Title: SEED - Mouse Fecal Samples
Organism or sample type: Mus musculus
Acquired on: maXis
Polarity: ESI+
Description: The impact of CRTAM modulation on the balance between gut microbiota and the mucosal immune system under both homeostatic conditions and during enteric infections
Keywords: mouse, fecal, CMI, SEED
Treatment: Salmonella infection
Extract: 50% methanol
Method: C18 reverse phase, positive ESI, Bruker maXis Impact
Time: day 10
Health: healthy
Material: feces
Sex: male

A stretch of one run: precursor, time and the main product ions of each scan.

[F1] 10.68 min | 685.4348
90.9771  6 | 158.9648  9 | 208.8923  4 | 216.9221  24 | 218.9193  6 | 221.1204  2 | 226.9529  17 | 342.8684  3 | 410.8541  2 | 617.5122  4 | 619.4785  4 | 627.5708  2 | 682.6307  2 | 683.3586  2 | 683.4343  5 | 683.5341  3 | 685.4342  100

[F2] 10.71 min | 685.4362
80.9477  2 | 90.9801  2 | 158.9657  3 | 200.9524  3 | 216.9232  19 | 218.9196  9 | 223.0943  3 | 226.9519  16 | 343.2234  2 | 410.8610  2 | 619.4590  3 | 682.6343  2 | 683.4454  4 | 683.5322  3 | 683.6176  3 | 685.4357  100

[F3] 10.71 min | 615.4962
90.9780  11 | 132.9854  3 | 158.9628  8 | 173.0545  3 | 200.9540  5 | 216.9240  21 | 218.1191  3 | 218.9210  4 | 226.9522  10 | 251.1223  4 | 283.2646  3 | 284.2705  5 | 319.2248  69 | 320.2292  16 | 321.2367  7 | 612.5361  8 | 613.3453  4 | 613.4863  6 | 613.5676  4 | 615.4942  100

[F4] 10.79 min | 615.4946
123.0427  5 | 158.9670  5 | 200.9517  2 | 216.9234  23 | 217.0836  3 | 217.9344  2 | 218.9207  4 | 226.9486  10 | 237.1127  2 | 255.2306  3 | 283.2722  2 | 284.2667  3 | 319.2250  60 | 320.2303  9 | 321.2339  3 | 331.2257  7 | 612.5341  3 | 612.5828  2 | 613.4087  5 | 613.4818  15 | 613.5551  9 | 615.4951  100

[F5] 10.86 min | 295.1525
90.9774  100 | 158.9645  30 | 179.0676  16 | 235.0926  9 | 237.1094  22 | 238.1161  5 | 295.1501  9

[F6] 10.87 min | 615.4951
90.9772  7 | 123.0443  5 | 158.9618  6 | 184.9779  7 | 209.0788  6 | 216.9243  39 | 218.9203  16 | 226.9515  30 | 283.2636  9 | 284.2671  11 | 319.2244  42 | 320.2312  6 | 321.2408  14 | 331.2322  7 | 343.2217  7 | 344.8778  5 | 612.5707  5 | 613.3409  9 | 613.4788  21 | 613.5531  100 | 615.4946  61

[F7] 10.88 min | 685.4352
685.4349  100

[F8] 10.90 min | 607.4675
64.9785  2 | 90.9808  2 | 158.9656  3 | 200.9527  20 | 226.9467  2 | 237.1125  2 | 255.2289  2 | 283.2619  16 | 284.2626  3 | 307.1464  2 | 325.1198  2 | 325.2129  99 | 326.2158  26 | 327.2270  100 | 328.2309  17 | 336.9279  5 | 605.3317  2 | 605.4141  4 | 607.4671  76

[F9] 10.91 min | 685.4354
685.4352  100

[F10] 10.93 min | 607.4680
90.9778  7 | 158.9657  9 | 179.0664  6 | 200.9524  67 | 216.9225  6 | 237.1132  5 | 255.2269  9 | 283.1200  6 | 283.2643  100 | 284.2693  8 | 311.2970  12 | 325.2110  17 | 327.2255  24 | 336.9298  7 | 604.4500  7 | 605.3521  10 | 605.4224  14 | 607.4649  18

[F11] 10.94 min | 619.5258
90.9784  2 | 158.9642  4 | 216.9225  4 | 226.9512  5 | 319.2544  2 | 321.2397  3 | 323.2565  29 | 324.2602  5 | 331.9528  2 | 393.9738  4 | 413.9791  2 | 415.9772  2 | 455.9883  2 | 475.9874  3 | 477.9884  6 | 540.0085  21 | 541.0075  2 | 558.0171  4 | 616.5846  2 | 617.4294  2 | 617.5110  7 | 619.5280  100

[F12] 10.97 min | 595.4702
95.0869  10 | 132.9901  3 | 158.9627  10 | 181.0848  3 | 200.9548  8 | 216.9244  3 | 218.9229  4 | 226.9540  16 | 252.9753  4 | 253.8803  3 | 259.0947  3 | 283.2658  5 | 293.2438  4 | 303.2284  12 | 315.2294  100 | 316.2322  23 | 317.2321  3 | 338.3435  5 | 592.4706  4 | 592.6411  5 | 593.3347  5 | 593.5663  3

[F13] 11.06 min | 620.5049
158.9665  4 | 202.1251  12 | 212.9212  3 | 216.9218  12 | 217.1481  7 | 226.9511  9 | 331.9572  8 | 393.9680  14 | 413.9738  5 | 415.9714  6 | 455.9861  11 | 475.9937  7 | 477.9893  6 | 540.0076  45 | 541.0096  6 | 558.0228  13 | 560.4468  4 | 567.4714  7 | 604.4694  16 | 605.4749  12 | 606.4825  3 | 620.5043  100

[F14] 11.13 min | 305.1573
91.0574  7 | 212.2375  6 | 249.1109  11 | 303.1396  8 | 305.1572  100

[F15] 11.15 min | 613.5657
80.9482  2 | 90.9792  3 | 123.0417  4 | 158.9646  4 | 200.9559  3 | 216.9224  8 | 226.9507  9 | 235.1308  2 | 253.1059  2 | 255.2324  3 | 283.2638  27 | 284.2699  9 | 291.1585  2 | 295.1523  2 | 311.2949  6 | 324.1451  2 | 610.5787  8 | 611.2902  2 | 611.5278  2 | 611.5878  4 | 611.9138  2 | 613.5638  100

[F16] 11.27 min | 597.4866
90.9769  17 | 158.9653  30 | 177.0907  5 | 190.9241  11 | 193.0848  11 | 200.9551  19 | 226.9526  53 | 283.2625  5 | 295.1494  5 | 301.2129  10 | 303.2281  5 | 311.2970  6 | 312.3209  5 | 317.2380  5 | 319.2565  7 | 337.1585  5 | 338.3475  5 | 594.4847  5 | 594.5802  7 | 595.3674  11 | 595.5881  6 | 597.4847  100

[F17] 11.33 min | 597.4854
90.9781  9 | 158.9654  27 | 179.0680  3 | 195.1042  4 | 200.9542  14 | 226.9506  30 | 255.0635  6 | 283.2643  6 | 303.2301  4 | 311.2983  8 | 312.3269  6 | 317.2443  18 | 338.3440  4 | 353.1855  3 | 594.5795  7 | 595.3254  5 | 595.3796  12 | 595.4368  4 | 595.5926  6 | 597.4843  100

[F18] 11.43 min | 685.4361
123.0431  1 | 149.0555  1 | 158.9647  3 | 179.0756  1 | 216.9216  3 | 218.9215  1 | 226.9496  5 | 237.1114  1 | 297.1348  1 | 343.2270  1 | 381.1981  1 | 560.5381  1 | 614.5553  1 | 682.6227  1 | 683.3539  1 | 683.4114  1 | 683.6268  2 | 685.4349  100

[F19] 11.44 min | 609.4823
123.0431  4 | 177.0898  2 | 200.9529  32 | 226.9526  3 | 237.1131  3 | 255.2307  3 | 270.9870  2 | 283.2648  32 | 284.2672  5 | 311.2959  3 | 327.2282  100 | 328.2299  16 | 329.2369  3 | 336.9256  4 | 606.6904  7 | 607.3144  2 | 607.3553  3 | 607.6929  3 | 609.4822  33

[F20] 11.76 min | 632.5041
90.9776  8 | 151.0747  9 | 158.9642  35 | 181.0848  3 | 191.1090  4 | 202.1236  11 | 216.9260  3 | 226.9523  82 | 324.1588  2 | 338.1772  3 | 349.1790  5 | 362.9280  7 | 366.2089  7 | 368.2109  3 | 585.5165  2 | 615.4752  3 | 616.4753  4 | 617.4808  5 | 629.4806  3 | 630.4505  2 | 630.5864  3 | 632.5038  100

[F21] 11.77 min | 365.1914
90.9777  100 | 158.9650  44 | 161.0189  3 | 181.0906  4 | 193.0834  3 | 209.0809  4 | 219.1388  3 | 223.1002  3 | 226.9507  20 | 235.1317  5 | 237.1122  14 | 295.1125  5 | 307.1549  5 | 309.1682  3 | 363.2197  5 | 365.1920  4

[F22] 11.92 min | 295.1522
90.9773  100 | 91.9817  5 | 123.0443  5 | 158.9656  26 | 179.0705  22 | 186.2197  5 | 195.1015  5 | 226.9540  9 | 235.0936  6 | 237.1104  12 | 293.1767  5 | 295.1529  13

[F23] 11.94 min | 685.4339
90.9773  1 | 132.9872  1 | 137.0604  3 | 158.9636  2 | 161.0221  1 | 200.9600  1 | 216.9236  3 | 218.9220  2 | 226.9518  5 | 268.1237  1 | 295.1521  1 | 343.2101  1 | 369.2014  2 | 389.3447  2 | 682.4315  1 | 683.3660  2 | 683.4252  2 | 685.4352  100

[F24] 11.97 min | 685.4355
80.9495  2 | 90.9774  1 | 158.9645  3 | 216.9248  3 | 218.9223  1 | 226.9531  7 | 237.1072  1 | 267.1190  2 | 295.1498  1 | 343.2205  2 | 389.3409  2 | 683.4428  1 | 683.5306  2 | 683.6304  2 | 685.4355  100

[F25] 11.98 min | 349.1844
80.9475  8 | 164.0423  4 | 165.0519  4 | 233.1139  4 | 291.1562  4 | 293.1377  13 | 347.1688  7 | 349.1830  100

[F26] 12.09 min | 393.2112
90.9775  20 | 158.9633  10 | 226.9507  4 | 391.1957  11 | 393.2093  100
